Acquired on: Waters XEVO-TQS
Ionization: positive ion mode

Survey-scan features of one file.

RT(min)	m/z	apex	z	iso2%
9.44	757.419	1.7e7	-	-
9.44	759.723	1.7e7	-	-
9.44	759.659	1.7e7	-	-
9.44	760.171	1.6e7	-	-
9.44	760.427	1.4e7	-	-
9.44	760.299	1.3e7	-	-
9.44	760.491	1.2e7	-	-
9.44	516.682	1.2e7	-	-
9.44	798.575	1.1e7	-	-
9.44	798.703	8.9e6	-	-
9.49	757.355	1.1e7	-	-
9.49	798.767	9.6e6	-	-
9.49	798.639	9.1e6	-	-
9.49	760.555	8.8e6	-	-
9.54	832.114	1.3e7	-	-
9.54	831.922	1.2e7	-	-
9.54	831.730	1.2e7	-	-
9.54	831.986	1.2e7	-	-
9.54	542.094	9.8e6	-	-
9.54	516.746	9.8e6	-	-
9.60	831.794	1.3e7	-	-
9.60	832.178	1.3e7	-	-
9.60	831.666	1.3e7	-	-
9.60	831.858	1.2e7	-	-
9.60	833.010	1.1e7	-	-
9.60	832.626	1.1e7	-	-
9.60	542.350	1.1e7	-	-
9.60	542.158	1.0e7	-	-
9.60	542.542	9.5e6	-	-
9.60	832.818	9.2e6	-	-
9.65	570.195	2.0e7	-	-
9.65	570.707	1.8e7	-	-
9.65	570.771	1.4e7	-	-
9.65	571.091	1.1e7	-	-
9.65	542.286	1.1e7	-	-
9.65	542.414	9.3e6	-	-
9.65	542.222	8.8e6	-	-
9.70	570.387	2.2e7	-	-
9.70	570.451	2.1e7	-	-
9.70	570.579	2.1e7	-	-
9.70	570.259	2.1e7	-	-
9.70	570.131	2.0e7	-	-
9.70	570.067	1.9e7	-	-
9.70	570.003	1.8e7	-	-
9.70	570.835	1.5e7	-	-
9.70	569.939	1.3e7	-	-
9.70	570.899	1.2e7	-	-
9.70	569.875	1.2e7	-	-
9.70	570.963	1.1e7	-	-
9.70	571.603	1.1e7	-	-
9.70	542.478	1.0e7	-	-
9.70	571.539	9.2e6	-	-
9.76	570.323	2.2e7	-	-
9.76	570.515	2.2e7	-	-
9.76	570.643	1.8e7	-	-
9.76	571.475	1.0e7	-	-
9.76	571.219	1.0e7	-	-
9.76	571.347	9.8e6	-	-
9.76	571.283	9.7e6	-	-
9.76	571.027	9.2e6	-	-
9.81	571.155	1.0e7	-	-
9.91	752.490	1.0e7	-	-
9.91	534.669	9.6e6	-	-
9.91	754.666	9.1e6	-	-
9.91	518.218	9.0e6	-	-
9.91	518.474	8.3e6	-	-
10.02	584.661	8.0e6	-	-
10.07	754.602	1.1e7	-	-
10.07	711.270	1.0e7	-	-
10.07	584.597	8.8e6	-	-
10.07	460.223	7.7e6	-	-
10.12	752.362	1.2e7	-	-
10.12	794.286	1.2e7	-	-
10.12	754.538	1.2e7	-	-
10.12	820.401	1.1e7	-	-
10.12	606.296	1.1e7	-	-
10.12	474.050	9.2e6	-	-
10.12	518.346	8.4e6	-	-
10.18	794.414	1.4e7	-	-
10.18	794.351	1.3e7	-	-
10.18	820.593	1.3e7	-	-
10.18	820.273	1.2e7	-	-
10.18	820.145	1.2e7	-	-
10.18	533.645	1.1e7	-	-
10.18	794.607	1.1e7	-	-
10.18	711.206	1.1e7	-	-
10.18	610.073	1.1e7	-	-
10.18	474.434	1.1e7	-	-
10.18	794.863	8.9e6	-	-
10.23	794.030	1.2e7	-	-
10.23	808.432	1.2e7	-	-
10.23	794.222	1.1e7	-	-
10.23	610.009	1.0e7	-	-
10.23	808.112	1.0e7	-	-
10.28	794.543	1.4e7	-	-
10.28	820.337	1.3e7	-	-
10.28	794.670	1.3e7	-	-
10.28	794.478	1.3e7	-	-
10.28	540.494	1.2e7	-	-
10.28	820.209	1.2e7	-	-
10.28	474.498	1.2e7	-	-
10.28	797.999	1.2e7	-	-
10.28	820.465	1.1e7	-	-
10.28	808.048	1.1e7	-	-
10.28	808.304	1.1e7	-	-
10.28	562.065	9.9e6	-	-
10.28	609.561	9.6e6	-	-
10.28	609.625	9.6e6	-	-
10.28	820.721	9.4e6	-	-
10.34	820.017	1.2e7	-	-
10.34	794.735	1.2e7	-	-
10.34	794.159	1.1e7	-	-
10.34	808.496	1.1e7	-	-
10.34	808.624	1.1e7	-	-
10.34	609.945	1.1e7	-	-
10.34	794.094	1.1e7	-	-
10.34	666.656	1.1e7	-	-
10.34	609.881	1.0e7	-	-
10.34	446.525	9.9e6	-	-
10.34	808.688	9.5e6	-	-
10.39	822.129	1.4e7	-	-
10.39	808.240	1.3e7	-	-
10.39	808.176	1.2e7	-	-
10.39	808.368	1.2e7	-	-
10.39	820.529	1.2e7	-	-
10.39	562.513	1.1e7	-	-
10.39	460.415	1.1e7	-	-
10.39	798.575	1.0e7	-	-
10.39	609.753	9.8e6	-	-
10.39	528.140	9.4e6	-	-
10.44	822.385	1.4e7	-	-
10.44	822.321	1.3e7	-	-
10.44	822.257	1.2e7	-	-
10.44	822.577	1.2e7	-	-
10.44	797.871	1.2e7	-	-
10.44	808.560	1.2e7	-	-
10.44	820.657	1.1e7	-	-
10.44	808.752	9.1e6	-	-
10.49	822.449	1.5e7	-	-
10.49	822.705	1.4e7	-	-
10.49	822.513	1.2e7	-	-
10.49	797.807	1.1e7	-	-
10.49	822.065	1.0e7	-	-
10.49	798.511	1.0e7	-	-
10.49	797.743	1.0e7	-	-
10.55	709.477	1.1e7	-	-
10.55	797.679	9.1e6	-	-
10.60	490.565	1.3e7	-	-
10.60	822.641	1.1e7	-	-
10.60	822.001	1.1e7	-	-
10.60	796.399	9.7e6	-	-
10.60	665.632	9.4e6	-	-
10.60	518.090	9.4e6	-	-
10.60	488.005	9.1e6	-	-
10.65	534.669	1.1e7	-	-
10.65	496.390	1.0e7	-	-
10.70	710.822	1.3e7	-	-
10.70	798.639	8.5e6	-	-
10.76	628.379	1.2e7	-	-
10.76	622.682	1.0e7	-	-
10.81	445.693	9.5e6	-	-
10.86	606.552	9.7e6	-	-
10.86	628.507	9.3e6	-	-
10.92	474.050	1.0e7	-	-
10.92	430.201	1.0e7	-	-
10.92	488.197	8.9e6	-	-
10.92	753.706	8.7e6	-	-
10.92	539.918	8.4e6	-	-
10.97	516.682	9.9e6	-	-
10.97	518.538	9.1e6	-	-
10.97	496.134	8.5e6	-	-
10.97	609.689	7.7e6	-	-
11.02	606.232	1.1e7	-	-
11.07	496.326	1.1e7	-	-
11.07	430.393	8.1e6	-	-
11.13	562.449	1.1e7	-	-
11.13	578.708	8.2e6	-	-
11.18	539.982	9.6e6	-	-
11.18	628.187	9.2e6	-	-
11.23	606.168	1.1e7	-	-
11.23	325.921	1.0e7	-	-
11.23	540.750	1.0e7	-	-
11.23	628.443	9.1e6	-	-
11.23	562.642	8.3e6	-	-
11.23	584.725	8.1e6	-	-
11.28	305.692	1.1e7	-	-
11.28	584.661	1.0e7	-	-
11.39	562.065	1.0e7	-	-
11.39	496.518	8.9e6	-	-
11.39	487.941	8.7e6	-	-
11.39	584.789	8.7e6	-	-
11.39	488.133	8.4e6	-	-
11.44	540.110	1.1e7	-	-
11.44	474.370	1.1e7	-	-
11.44	711.334	9.5e6	-	-
11.44	584.981	7.8e6	-	-
11.50	496.198	9.2e6	-	-
11.55	711.270	8.7e6	-	-
11.55	473.858	8.5e6	-	-
11.55	473.922	8.4e6	-	-
11.55	562.001	8.4e6	-	-
11.60	584.853	1.0e7	-	-
11.60	570.067	9.5e6	-	-
11.65	540.046	1.1e7	-	-
11.65	334.820	8.9e6	-	-
11.86	628.379	1.0e7	-	-
11.86	540.750	9.5e6	-	-
11.86	240.586	9.1e6	-	-
11.86	430.457	9.1e6	-	-
11.86	540.878	7.9e6	-	-
11.97	460.543	9.9e6	-	-
12.08	606.488	1.2e7	-	-
12.08	570.579	9.2e6	-	-
12.08	628.571	8.9e6	-	-
12.08	359.594	8.8e6	-	-
12.13	496.518	9.1e6	-	-
12.13	517.898	8.5e6	-	-
12.13	496.198	8.2e6	-	-
12.23	528.524	9.6e6	-	-
12.23	528.652	8.9e6	-	-
12.23	606.552	8.4e6	-	-
12.23	561.937	8.0e6	-	-
12.29	584.981	8.7e6	-	-
12.29	583.893	8.5e6	-	-
12.34	388.592	8.9e6	-	-
12.39	474.050	9.7e6	-	-
12.39	754.538	9.5e6	-	-
12.39	578.708	9.4e6	-	-
12.39	606.168	9.4e6	-	-
12.44	180.727	1.4e7	-	-
12.44	181.303	1.2e7	-	-
12.44	180.599	1.1e7	-	-
12.44	496.390	1.0e7	-	-
12.44	562.578	8.7e6	-	-
12.44	534.669	7.6e6	-	-
12.55	460.608	1.1e7	-	-
12.55	518.154	1.0e7	-	-
12.55	430.329	9.8e6	-	-
12.55	628.123	9.5e6	-	-
12.55	798.511	9.0e6	-	-
12.60	140.329	1.7e7	-	-
12.60	606.296	1.1e7	-	-
12.60	539.918	9.9e6	-	-
12.60	488.005	8.4e6	-	-
12.66	711.270	8.6e6	-	-
12.66	430.393	7.8e6	-	-
12.71	139.561	1.6e7	-	-
12.71	485.700	1.0e7	-	-
12.71	797.935	1.0e7	-	-
12.76	473.922	8.3e6	-	-
12.81	180.663	1.3e7	-	-
12.81	473.986	1.1e7	-	-
12.81	798.447	9.4e6	-	-
12.87	562.001	8.2e6	-	-
12.87	753.770	8.1e6	-	-
12.92	460.287	1.1e7	-	-
12.92	628.315	9.9e6	-	-
12.97	583.957	8.8e6	-	-
12.97	570.387	8.8e6	-	-
12.97	528.524	8.2e6	-	-
13.08	540.046	9.8e6	-	-
13.08	628.251	9.7e6	-	-
13.08	628.763	8.0e6	-	-
13.13	797.999	1.1e7	-	-
13.13	518.090	9.8e6	-	-
13.13	488.197	8.1e6	-	-
13.18	474.562	9.6e6	-	-
13.18	528.140	9.2e6	-	-
13.24	239.754	1.0e7	-	-
13.24	388.592	9.4e6	-	-
13.24	606.552	9.2e6	-	-
13.24	496.070	8.6e6	-	-
13.34	518.538	1.0e7	-	-
13.34	539.854	8.6e6	-	-
13.34	518.602	8.0e6	-	-
13.39	326.626	9.6e6	-	-
13.39	359.594	9.3e6	-	-
13.39	584.725	9.1e6	-	-
13.39	666.656	9.0e6	-	-
13.39	628.955	8.2e6	-	-
13.39	430.201	8.0e6	-	-
13.45	459.967	1.2e7	-	-
13.45	622.682	9.2e6	-	-
13.45	518.026	8.9e6	-	-
13.50	584.789	1.0e7	-	-
13.50	528.652	9.7e6	-	-
13.50	628.379	9.2e6	-	-
13.50	445.757	8.2e6	-	-
13.50	540.942	7.6e6	-	-
13.55	584.853	1.0e7	-	-
13.55	570.131	8.7e6	-	-
13.55	599.063	8.7e6	-	-
13.55	555.152	8.5e6	-	-
13.55	578.708	8.0e6	-	-
13.60	540.622	1.0e7	-	-
13.60	798.191	9.3e6	-	-
13.66	752.298	9.2e6	-	-
13.66	577.620	9.1e6	-	-
13.66	539.918	8.9e6	-	-
13.71	516.746	8.5e6	-	-
13.82	621.658	1.0e7	-	-
13.82	518.154	9.6e6	-	-
13.82	528.524	9.2e6	-	-
13.82	408.245	8.3e6	-	-
13.97	606.104	1.1e7	-	-
14.03	540.750	8.7e6	-	-
14.03	528.076	8.6e6	-	-
14.08	606.168	1.1e7	-	-
14.08	562.578	9.6e6	-	-
14.13	606.488	9.5e6	-	-
14.13	387.824	8.4e6	-	-
14.18	628.187	9.3e6	-	-
14.18	628.635	8.2e6	-	-
14.18	460.608	7.5e6	-	-
14.24	540.686	1.0e7	-	-
14.24	555.024	8.9e6	-	-
14.29	555.152	7.9e6	-	-
14.34	606.424	9.3e6	-	-
14.34	584.917	8.8e6	-	-
14.34	754.538	8.6e6	-	-
14.34	577.620	7.7e6	-	-
14.40	239.754	8.2e6	-	-
14.40	643.037	7.4e6	-	-
14.45	180.727	1.0e7	-	-
14.45	539.790	7.3e6	-	-
14.50	445.757	1.1e7	-	-
14.50	711.270	8.8e6	-	-
14.50	488.197	7.9e6	-	-
14.61	711.334	8.0e6	-	-
14.66	562.001	8.4e6	-	-
14.76	584.981	8.7e6	-	-
